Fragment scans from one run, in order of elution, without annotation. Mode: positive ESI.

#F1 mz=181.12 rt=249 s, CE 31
{"mz": [134.12,133.14,149.03,135.13,163.07,132.36,162.02],
 "i": [100,60,29,22,7,6,4]}

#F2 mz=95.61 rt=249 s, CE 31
{"mz": [67.16,68.10,78.28,79.16,95.33],
 "i": [100,12,4,4,3]}

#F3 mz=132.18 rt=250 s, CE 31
{"mz": [86.10],
 "i": [100]}

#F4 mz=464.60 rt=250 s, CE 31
{"mz": [452.95,453.98],
 "i": [100,3]}

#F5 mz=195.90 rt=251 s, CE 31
{"mz": [163.90,178.11,177.10,134.17,135.16,151.03,167.04],
 "i": [100,8,5,5,4,3,3]}

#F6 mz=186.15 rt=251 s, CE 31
{"mz": [167.08,110.07,169.06,153.07,168.07,157.05,155.07,139.12,153.99,86.14,143.08,123.06,169.98,111.10,149.12,140.17,112.10,158.10],
 "i": [100,91,58,32,31,23,19,18,16,15,9,9,9,9,9,8,8,8]}

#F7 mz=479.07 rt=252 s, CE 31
{"mz": [467.65,320.60,273.64],
 "i": [100,3,2]}

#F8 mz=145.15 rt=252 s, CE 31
{"mz": [85.10,127.13,86.18,100.98,99.08,103.16,126.24,98.12],
 "i": [100,61,7,6,6,5,5,4]}

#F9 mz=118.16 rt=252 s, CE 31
{"mz": [72.10,100.08],
 "i": [100,3]}

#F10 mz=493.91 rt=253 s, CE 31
{"mz": [482.32,251.60,335.24,320.48,291.13,273.49],
 "i": [100,3,3,2,2,2]}

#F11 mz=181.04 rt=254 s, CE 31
{"mz": [134.11,133.08,149.08,135.11,163.07,162.11,160.96],
 "i": [100,64,43,19,8,5,2]}

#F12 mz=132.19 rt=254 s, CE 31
{"mz": [86.13],
 "i": [100]}

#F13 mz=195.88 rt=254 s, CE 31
{"mz": [164.06,163.28,177.09,178.04,151.09,179.09,134.11,167.07,135.19,149.09,154.17,150.08,139.18,153.09,89.14,181.70],
 "i": [100,20,10,9,8,7,6,4,4,4,3,2,2,2,2,2]}

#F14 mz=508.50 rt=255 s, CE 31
{"mz": [497.02,320.54,229.73,335.09,364.45,349.71,295.31,273.59,251.56,305.83,221.08,291.25],
 "i": [100,4,4,3,3,3,3,3,3,2,2,2]}

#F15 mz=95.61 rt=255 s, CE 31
{"mz": [67.15,63.08,68.28],
 "i": [100,66,34]}

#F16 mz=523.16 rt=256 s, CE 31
{"mz": [511.67,335.25,273.60,251.75,305.83,502.77,295.54,488.15,221.10,364.51,291.23,320.47,349.75,229.59,317.53,285.48,482.20,314.71],
 "i": [100,5,4,4,4,4,4,3,3,3,3,3,3,3,3,2,2,2]}

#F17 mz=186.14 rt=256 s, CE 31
{"mz": [167.08,110.07,169.01,168.15,157.15,139.11,153.97,123.09,153.04,170.07,149.08,140.11,143.13,126.14,158.16,151.08,111.18,141.03],
 "i": [100,97,88,59,24,23,21,19,17,12,12,11,9,8,7,7,7,7]}

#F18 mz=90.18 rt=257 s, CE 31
{"mz": [72.12,62.10,61.48,58.18,57.11,59.16,73.18],
 "i": [100,22,18,7,4,3,3]}

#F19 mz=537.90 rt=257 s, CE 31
{"mz": [526.32,305.86,320.45,291.13,273.46,502.66,251.50,221.12,349.71,295.52,317.50,517.34,364.37,300.28,334.99,243.01,229.60,496.93],
 "i": [100,7,6,5,5,5,5,5,4,4,4,4,3,3,3,3,3,3]}

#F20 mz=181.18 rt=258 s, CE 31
{"mz": [134.16,135.12,133.16,149.01,163.14,107.15,145.23,139.17,95.08,162.02,121.24,164.20,136.20,123.24,132.20,153.12,160.99,125.02],
 "i": [100,69,63,53,47,9,8,8,7,5,5,4,4,4,3,3,3,3]}

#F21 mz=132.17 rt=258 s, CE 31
{"mz": [86.15],
 "i": [100]}

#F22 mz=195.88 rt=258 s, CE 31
{"mz": [163.94,163.18,178.08,177.08,151.08,179.05,167.15,154.05,134.18,150.14],
 "i": [100,13,9,8,6,5,3,3,3,2]}

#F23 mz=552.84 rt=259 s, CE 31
{"mz": [541.08,349.85,517.38,335.11,320.47,532.18,221.12,305.85,251.48,273.62,291.13,317.58,364.35,295.76,229.70,393.80,379.08,243.14],
 "i": [100,7,7,7,6,6,6,6,6,5,5,4,4,4,4,3,3,3]}

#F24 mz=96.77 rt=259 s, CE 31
{"mz": [69.16,79.13,55.09,67.14,80.10,67.93,81.95],
 "i": [100,73,63,12,6,5,3]}

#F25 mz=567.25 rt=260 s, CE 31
{"mz": [555.72,532.04,320.53,335.03,305.84,251.54,273.64,349.91,546.75,291.22,229.50,379.11,526.15,221.10,295.62,265.11,243.07,329.54],
 "i": [100,9,9,8,8,8,8,7,7,6,6,5,5,5,5,5,5,4]}

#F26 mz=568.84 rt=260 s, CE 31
{"mz": [555.98,557.21,251.69,335.30,320.75,546.94,273.68,532.33,349.86,306.06,221.16,229.68,295.68,379.04,364.59,291.22,526.27,393.92],
 "i": [100,12,8,8,8,7,7,7,6,6,6,6,5,5,4,4,3,3]}

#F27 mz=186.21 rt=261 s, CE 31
{"mz": [110.07,167.05,169.06,168.22,95.19,157.04,139.17,159.19,153.99,141.03,111.08,155.02,149.10,153.10,126.15,140.13,158.14,143.02],
 "i": [100,88,58,49,22,20,19,18,18,16,16,16,15,15,14,13,11,10]}

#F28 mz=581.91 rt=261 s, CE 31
{"mz": [570.37,561.35,221.16,273.54,320.40,251.67,349.84,335.11,546.61,305.85,229.50,379.11,540.82,295.67,265.10,314.82,243.00,555.74],
 "i": [100,13,11,11,10,9,9,8,8,7,7,7,7,7,6,6,5,5]}

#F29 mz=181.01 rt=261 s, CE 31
{"mz": [134.12,133.15,148.98,135.10,163.06,162.08,132.16,160.96],
 "i": [100,68,32,24,13,4,3,2]}

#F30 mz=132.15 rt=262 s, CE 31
{"mz": [86.26],
 "i": [100]}

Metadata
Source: Rattus norvegicus
Instrument: Thermo Q Exactive Orbitrap
Run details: method: positive mode, reversed phase C18-PFP; material: brain tissue; chromatography: Reversed phase; ACE Excel 2 C18-PFP (100 x 2.1mm, 2um)
Project: Cocaine administration and withdrawal
Repository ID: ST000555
